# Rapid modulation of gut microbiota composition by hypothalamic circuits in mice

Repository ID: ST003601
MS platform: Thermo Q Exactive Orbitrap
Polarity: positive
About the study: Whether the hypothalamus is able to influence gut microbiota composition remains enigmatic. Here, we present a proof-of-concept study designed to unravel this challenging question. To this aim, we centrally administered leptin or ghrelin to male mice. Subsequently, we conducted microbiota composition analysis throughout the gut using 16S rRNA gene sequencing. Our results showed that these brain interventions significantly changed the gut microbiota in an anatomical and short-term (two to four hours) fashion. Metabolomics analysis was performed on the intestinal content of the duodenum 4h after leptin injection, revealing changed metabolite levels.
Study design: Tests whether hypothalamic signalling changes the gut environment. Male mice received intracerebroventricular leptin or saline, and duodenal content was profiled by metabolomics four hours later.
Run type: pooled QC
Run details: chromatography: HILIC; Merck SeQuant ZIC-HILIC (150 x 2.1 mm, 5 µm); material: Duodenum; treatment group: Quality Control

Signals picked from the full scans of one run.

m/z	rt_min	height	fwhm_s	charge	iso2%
440.3368	2.02	2.0e4	75	-	-
306.2788	2.02	2.0e4	89	-	-
249.0900	2.08	6.4e5	13	-	-
497.3584	2.08	3.5e5	13	-	-
480.3315	2.08	2.0e5	13	-	-
190.1073	2.08	1.7e5	23	-	-
334.1424	2.08	1.3e5	16	-	-
472.2223	2.08	1.3e5	26	-	-
185.1283	2.08	9.6e4	13	-	-
168.1018	2.08	9.3e4	16	-	-
466.3159	2.08	8.1e4	17	-	-
332.1631	2.08	7.2e4	16	-	-
155.1178	2.08	6.7e4	52	-	-
170.0811	2.08	6.3e4	16	-	-
164.0374	2.08	5.8e4	16	-	-
399.2232	2.08	5.7e4	13	-	-
832.6865	2.08	5.2e4	13	-	-
568.4566	2.08	4.8e4	13	-	-
534.2590	2.13	5.5e5	13	-	-
669.4140	2.13	2.7e5	13	1	-
444.2448	2.13	2.6e5	13	1	-
408.2927	2.13	2.2e5	13	-	-
183.1127	2.13	1.7e5	13	-	-
818.6707	2.13	1.4e5	13	1	-
164.0738	2.13	1.4e5	10	-	-
461.2713	2.13	1.3e5	10	-	-
342.2016	2.13	7.6e4	23	-	-
483.3427	2.13	6.4e4	13	-	-
441.2700	2.13	3.3e4	26	-	-
159.1127	2.13	2.9e4	13	-	-
118.0862	2.19	5.1e5	16	-	-
474.2379	2.19	4.6e5	10	-	-
139.1117	2.19	4.3e5	17	1	-
884.5430	2.19	2.6e5	17	1	27
762.6080	2.19	2.0e5	13	-	-
790.6396	2.19	1.3e5	13	-	-
526.3231	2.19	1.0e5	10	-	-
650.3895	2.19	9.5e4	23	-	-
402.1689	2.19	9.3e4	10	-	-
389.1848	2.19	8.2e4	13	-	-
540.4256	2.19	7.6e4	13	-	-
534.3464	2.19	3.7e4	17	-	-
229.1544	2.19	3.1e4	46	-	-
169.0971	2.19	2.6e4	85	-	-
357.3553	2.19	2.6e4	53	-	-
121.1011	2.19	2.2e4	20	-	-
385.2731	2.19	2.2e4	20	-	-
274.1394	2.24	6.8e5	10	-	-
176.0739	2.24	1.7e5	30	-	-
597.3059	2.24	1.0e5	20	1	-
180.0810	2.24	8.7e4	16	-	-
568.3112	2.24	4.7e4	13	-	-
246.0971	2.24	4.4e4	20	-	-
184.9855	2.24	2.6e4	89	-	-
456.2811	2.30	3.0e5	13	-	-
413.2754	2.30	1.7e5	13	1	-
250.0932	2.30	1.3e5	13	-	-
141.1022	2.30	1.2e5	36	-	-
332.1810	2.30	1.2e5	20	-	-
320.1270	2.30	1.0e5	10	-	-
329.1526	2.30	6.4e4	20	-	-
226.1184	2.30	3.1e4	23	-	-
148.0967	2.30	2.3e4	23	-	-
167.0815	2.30	2.1e4	20	-	-
231.1338	2.35	8.4e5	13	1	-
217.1181	2.35	2.6e5	13	-	-
836.5429	2.35	2.5e5	20	1	-
435.1905	2.35	1.0e5	13	-	-
838.5571	2.35	1.0e5	20	1	-
156.1383	2.35	5.3e4	36	-	-
126.0913	2.35	3.9e4	30	-	-
248.1139	2.40	1.4e5	13	-	-
357.2129	2.40	1.2e5	23	-	-
162.0760	2.40	9.7e4	13	-	-
234.0792	2.40	9.5e4	16	-	-
427.2549	2.40	9.1e4	16	-	-
496.3117	2.40	7.9e4	23	1	-
175.1480	2.40	6.1e4	13	-	-
445.2653	2.40	4.8e4	13	-	-
176.0917	2.40	4.1e4	16	-	-
251.1058	2.40	3.6e4	13	-	-
374.1626	2.40	3.6e4	10	-	-
366.1755	2.40	3.3e4	13	-	-
132.1019	2.46	9.8e5	20	-	-
90.0913	2.46	7.1e5	62	-	-
118.0862	2.46	6.1e5	13	-	-
359.1918	2.46	3.1e5	13	-	-
210.1487	2.46	2.3e5	16	1	-
399.2599	2.46	2.2e5	13	1	-
180.0878	2.46	2.1e5	13	-	-
480.2776	2.46	1.4e5	16	1	-
142.1226	2.46	1.2e5	20	-	-
161.0919	2.46	9.8e4	16	-	-
376.2187	2.46	8.5e4	10	-	-
557.3617	2.46	7.7e4	13	-	-
258.1445	2.46	6.2e4	20	-	-
392.1910	2.46	6.0e4	13	-	-
448.2538	2.46	5.2e4	16	-	-
564.3582	2.46	4.7e4	16	-	-
540.3362	2.46	3.4e4	16	-	-
284.1602	2.46	2.9e4	16	-	-
429.2336	2.46	2.8e4	26	-	-
165.1022	2.46	2.0e4	52	-	-
362.2029	2.52	8.4e5	13	-	-
529.2941	2.52	6.4e5	16	1	-
108.0682	2.52	5.5e5	26	-	-
67.0418	2.52	2.7e5	26	-	-
256.1288	2.52	2.2e5	13	-	-
182.9851	2.52	1.7e5	118	-	-
83.0406	2.52	1.7e5	43	-	-
434.2381	2.52	1.2e5	13	-	-
185.0919	2.52	7.9e4	16	-	-
106.0525	2.52	7.0e4	105	-	-
96.0574	2.52	6.2e4	153	-	-
223.1691	2.52	6.0e4	13	-	-
388.1533	2.52	5.9e4	13	-	-
512.2672	2.52	5.1e4	13	-	-
573.3564	2.52	5.0e4	13	-	-
81.0250	2.52	4.8e4	75	-	-
450.2693	2.52	4.2e4	20	-	-
287.1596	2.52	4.2e4	13	-	-
182.0811	2.52	3.9e4	23	-	-
544.3129	2.52	3.5e4	20	-	-
770.5683	2.52	3.1e4	16	-	-
207.1589	2.52	2.3e4	33	-	-
182.0091	2.52	2.1e4	66	-	-
377.3239	2.52	2.1e4	46	-	-
788.5434	2.57	1.9e5	16	1	-
147.0763	2.57	1.5e5	13	-	-
277.0849	2.57	1.3e5	13	-	-
790.5571	2.57	1.0e5	13	1	-
534.3087	2.57	7.7e4	16	-	-
133.0761	2.57	6.8e4	10	-	-
272.1601	2.57	6.2e4	30	-	-
484.3122	2.57	5.6e4	13	-	-
742.5373	2.57	3.5e4	16	-	-
337.2726	2.57	3.4e4	20	-	-
235.0744	2.57	3.1e4	16	-	-
880.5887	2.57	2.5e4	62	-	-
173.0919	2.57	2.3e4	20	-	-
403.2182	2.62	4.6e5	13	1	-
292.1209	2.62	4.4e5	10	-	-
321.1111	2.62	2.1e5	13	-	-
226.1435	2.62	2.0e5	16	-	-
513.2988	2.62	1.8e5	20	1	-
207.0570	2.62	1.8e5	13	-	-
276.1009	2.62	1.6e5	20	-	-
146.0270	2.62	1.4e5	36	-	-
118.0684	2.62	1.4e5	20	-	-
212.1643	2.62	1.3e5	13	-	-
371.2283	2.62	1.2e5	26	-	-
168.1018	2.62	7.0e4	16	-	-
150.0340	2.62	6.8e4	33	-	-
303.1546	2.62	6.7e4	13	-	-
520.2699	2.62	4.5e4	23	-	-
375.1685	2.62	4.0e4	13	-	-
348.1836	2.62	3.7e4	13	-	-
135.0790	2.62	3.3e4	173	-	-
148.0604	2.62	3.3e4	29	-	-
431.2495	2.62	3.3e4	26	-	-
80.0325	2.62	2.0e4	26	-	-
173.0848	2.68	8.1e5	19	1	-
189.0869	2.68	2.7e5	13	-	-
512.3076	2.68	8.7e4	13	-	-
114.0549	2.68	6.5e4	16	-	-
340.2588	2.68	5.8e4	16	-	-
666.3846	2.68	5.6e4	29	-	-
292.0480	2.68	5.1e4	13	-	-
442.2655	2.68	4.3e4	20	-	-
318.1653	2.68	4.1e4	23	-	-
411.2597	2.68	4.0e4	13	-	-
81.0648	2.68	3.9e4	33	-	-
628.4040	2.68	3.3e4	16	-	-
81.0259	2.68	3.0e4	26	-	-
744.5507	2.68	2.8e4	16	-	-
401.2390	2.68	2.3e4	16	-	-
466.3160	2.73	8.5e5	13	1	-
162.1276	2.73	9.4e4	13	-	-
430.2946	2.73	6.7e4	13	-	-
335.2116	2.79	9.0e5	13	1	-
416.2133	2.79	3.7e5	13	-	-
130.0499	2.79	3.6e5	16	-	-
433.2404	2.79	1.7e5	13	-	-
498.3242	2.79	1.6e5	13	-	-
510.3283	2.79	9.5e4	26	-	-
245.0951	2.79	9.3e4	13	-	-
438.2692	2.79	8.7e4	16	-	-
718.5371	2.79	6.9e4	23	-	-
448.3053	2.79	6.5e4	23	-	-
316.1862	2.79	6.0e4	16	-	-
367.1528	2.79	5.3e4	13	-	-
746.5691	2.79	4.8e4	23	-	-
388.2073	2.79	4.7e4	19	-	-
71.0604	2.79	4.4e4	205	-	-
494.2569	2.79	3.9e4	23	-	-
69.0448	2.79	3.1e4	92	-	-
360.1759	2.79	2.7e4	13	-	-
482.2932	2.84	8.2e5	16	1	-
118.0862	2.84	6.8e5	23	-	-
96.0637	2.84	4.0e5	19	-	-
184.0603	2.84	3.8e5	16	1	-
294.2059	2.84	2.6e5	13	-	-
72.0808	2.84	2.5e5	39	-	-
229.1180	2.84	2.4e5	16	1	-
201.1232	2.84	2.0e5	13	-	-
83.0396	2.84	2.0e5	19	-	-
162.0678	2.84	1.4e5	13	-	-
189.1233	2.84	8.9e4	13	-	-
82.0526	2.84	7.9e4	52	-	-
300.1915	2.84	7.7e4	23	-	-
175.1074	2.84	5.5e4	19	-	-
350.1701	2.84	5.5e4	13	-	-
462.2324	2.84	5.4e4	13	-	-
199.1077	2.84	5.4e4	26	-	-
212.0915	2.84	4.9e4	23	-	-
98.0712	2.84	4.3e4	85	-	-
144.1382	2.84	4.3e4	20	-	-
89.0426	2.84	4.1e4	124	-	-
196.1331	2.84	3.7e4	52	-	-
83.0700	2.84	3.5e4	124	-	-
346.1968	2.84	3.3e4	23	-	-
150.1277	2.84	3.0e4	69	-	-
171.1125	2.84	2.7e4	23	-	-
282.1193	2.84	2.7e4	23	-	-
502.4977	2.84	2.5e4	49	-	-
109.0760	2.84	2.1e4	26	-	-
121.0647	2.84	2.1e4	46	-	-
81.9879	2.84	2.1e4	42	-	-
95.0354	2.84	2.1e4	72	-	-
136.0215	2.84	2.0e4	49	-	-
84.0574	2.89	5.4e5	26	-	-
145.0317	2.89	5.0e5	13	-	-
330.2018	2.89	4.9e5	13	-	-
290.1165	2.89	4.3e5	13	-	-
325.2117	2.89	4.2e5	13	-	-
661.3551	2.89	4.1e5	13	1	-
67.0418	2.89	3.3e5	42	-	-
165.0620	2.89	2.6e5	13	-	-
326.1341	2.89	2.1e5	10	-	-
165.0574	2.89	1.9e5	13	-	-
114.0372	2.89	1.9e5	13	-	-
327.1005	2.89	1.7e5	26	-	-
116.0528	2.89	1.6e5	13	-	-
163.0558	2.89	1.4e5	16	-	-
203.1025	2.89	1.2e5	16	-	-
122.0270	2.89	1.1e5	10	-	-
167.0647	2.89	7.8e4	10	-	-
375.1294	2.89	6.8e4	20	-	-
148.0418	2.89	6.8e4	16	-	-
428.2501	2.89	6.6e4	20	-	-
224.1855	2.89	2.5e4	85	-	-
164.1070	2.89	2.2e4	20	-	-
83.0577	2.95	5.6e5	42	-	-
108.0681	2.95	5.4e5	29	-	-
675.3337	2.95	4.5e5	16	1	-
94.0525	2.95	4.0e5	33	-	-
83.0805	2.95	2.3e5	68	-	-
66.0340	2.95	1.6e5	65	-	-
371.1920	2.95	1.2e5	13	-	-
679.3402	2.95	9.8e4	13	-	-
264.0533	2.95	6.3e4	13	-	-
242.1020	2.95	4.8e4	16	-	-
162.0054	2.95	4.3e4	13	-	-
243.1337	2.95	3.0e4	16	-	-
117.1022	2.95	2.4e4	134	-	-
172.1525	2.95	2.2e4	59	-	-
460.2189	2.95	2.2e4	16	-	-
140.0706	2.95	2.1e4	36	-	-
210.1487	3.00	4.5e5	13	-	-
233.1129	3.00	2.6e5	13	-	-
215.1024	3.00	1.9e5	16	-	-
120.0654	3.00	1.2e5	36	-	-
317.1889	3.00	1.1e5	16	-	-
406.1703	3.00	9.3e4	13	-	-
272.1602	3.00	8.6e4	16	-	-
108.0808	3.00	6.7e4	23	-	-
81.0642	3.00	4.8e4	137	-	-
211.1327	3.00	3.8e4	16	-	-
198.0760	3.00	3.7e4	26	-	-
81.0489	3.00	3.6e4	49	-	-
138.0661	3.00	2.9e4	52	-	-
536.2648	3.00	2.4e4	13	-	-
357.3553	3.00	2.2e4	26	-	-
514.2830	3.06	8.8e5	20	1	-
496.2718	3.06	6.4e5	23	1	-
531.3512	3.11	5.3e4	13	-	-
226.1434	3.17	1.5e5	13	-	-
162.1275	3.17	1.1e5	23	-	-
170.0964	3.17	3.8e4	42	-	-
102.0913	3.22	6.6e5	33	-	-
375.1868	3.22	3.7e5	16	1	-
76.0736	3.22	3.5e5	13	-	-
134.0952	3.22	2.2e5	13	-	-
496.3085	3.22	2.2e5	16	-	-
60.0810	3.22	1.9e5	65	-	-
529.2939	3.22	1.7e5	39	-	-
290.2841	3.22	1.7e5	13	-	-
245.1128	3.22	7.5e4	16	-	-
157.0970	3.22	6.2e4	23	-	-
288.1548	3.22	5.8e4	23	-	-
252.1589	3.22	4.8e4	19	-	-
189.0804	3.22	2.7e4	144	-	-
198.1487	3.22	2.2e4	26	-	-
515.3145	3.27	9.3e5	19	1	-
182.1539	3.27	3.1e5	13	1	-
240.1955	3.27	1.4e5	13	-	-
480.2771	3.27	1.1e5	19	-	-
371.2281	3.27	9.9e4	39	-	-
286.1393	3.27	3.8e4	16	-	-
89.0791	3.27	2.1e4	52	-	-
63.0440	3.33	7.3e5	13	-	-
90.0913	3.33	7.1e5	36	1	-
122.0691	3.33	3.1e5	13	-	-
152.0705	3.33	3.0e5	13	-	-
304.1499	3.33	2.7e5	13	-	-
300.1916	3.33	1.6e5	13	-	-
560.3358	3.33	1.4e5	10	-	-
510.3425	3.33	1.4e5	13	-	-
527.3686	3.33	1.4e5	10	-	-
201.9908	3.33	9.1e4	13	-	-
242.1385	3.33	8.8e4	19	-	-
92.0022	3.33	8.2e4	26	-	-
517.2935	3.33	6.8e4	16	-	-
201.0869	3.33	6.1e4	16	-	-
128.0818	3.33	5.3e4	49	-	-
73.0760	3.33	4.8e4	52	-	-
212.1389	3.33	4.5e4	23	-	-
389.2568	3.33	4.5e4	42	-	-
148.1120	3.33	3.9e4	26	-	-
141.0657	3.33	3.4e4	42	-	-
146.1175	3.33	3.1e4	49	-	-
120.1018	3.33	3.0e4	88	-	-
259.1649	3.33	3.0e4	16	-	-
462.2666	3.33	2.8e4	29	-	-
521.5116	3.33	2.7e4	167	-	-
433.2827	3.33	2.4e4	91	-	-
171.0763	3.33	2.4e4	32	-	-
157.1698	3.33	2.1e4	72	-	-
72.0808	3.38	3.0e5	19	1	-
61.0525	3.38	2.4e5	10	-	-
228.1956	3.38	1.9e5	32	-	-
130.0611	3.38	1.2e5	36	-	-
168.0654	3.38	7.8e4	36	-	-
714.5058	3.38	7.8e4	26	-	-
416.2271	3.38	6.1e4	36	-	-
698.3525	3.38	5.8e4	26	-	-
227.1023	3.38	5.2e4	32	-	-
742.5372	3.38	5.1e4	32	-	-
175.1310	3.38	2.8e4	140	-	-
118.0862	3.44	6.8e5	32	-	-
88.0756	3.44	4.6e5	189	-	-
320.1270	3.44	4.4e5	13	-	-
207.0570	3.44	1.6e5	13	-	-
357.2127	3.44	1.0e5	13	-	-
81.0484	3.44	8.6e4	29	-	-
303.1723	3.44	8.5e4	19	-	-
166.0417	3.44	8.2e4	13	-	-
147.0763	3.44	6.5e4	26	-	-
397.2444	3.44	5.1e4	16	-	-
81.0254	3.44	5.1e4	49	-	-
401.2025	3.44	4.8e4	13	-	-
209.0541	3.44	4.5e4	13	-	-
401.2391	3.44	2.6e4	23	-	-
208.1331	3.44	2.3e4	42	-	-
95.0356	3.44	2.1e4	62	-	-
151.0614	3.49	8.9e5	147	-	-
423.1977	3.49	6.8e5	16	1	8
240.0356	3.49	4.1e5	19	-	-
190.0709	3.49	3.9e5	13	-	-
298.3464	3.49	3.4e5	10	-	-
210.1486	3.49	3.1e5	19	-	-
486.2331	3.49	3.1e5	16	1	-
283.1032	3.49	2.6e5	23	-	-
104.0528	3.49	1.1e5	16	-	-
136.1120	3.49	1.1e5	29	-	-
176.0375	3.49	9.2e4	19	-	-
220.1000	3.49	7.9e4	23	-	-
208.0639	3.49	4.4e4	13	-	-
242.0313	3.49	3.8e4	13	-	-
89.0426	3.49	3.6e4	59	-	-
139.0501	3.54	6.8e5	16	-	-
482.2932	3.54	4.5e5	49	1	-
130.0499	3.54	1.7e5	19	-	-
240.1591	3.54	9.1e4	13	-	-
148.0603	3.54	7.5e4	13	-	-
134.0269	3.54	6.9e4	16	-	-
113.0708	3.54	5.2e4	39	-	-
512.2669	3.54	4.4e4	32	-	-
224.1071	3.54	3.8e4	23	-	-
413.2387	3.54	3.4e4	16	-	-
716.5200	3.54	3.2e4	32	1	-
715.5085	3.54	3.0e4	16	-	-
113.0345	3.54	2.7e4	42	-	-
202.1297	3.54	2.6e4	130	-	-
373.2076	3.54	2.5e4	16	-	-
466.2762	3.54	2.1e4	33	-	-
353.0830	3.60	7.9e5	16	1	-
180.1381	3.60	6.1e5	16	1	-
368.3519	3.60	4.3e5	10	1	-
162.1276	3.60	1.7e5	13	-	-
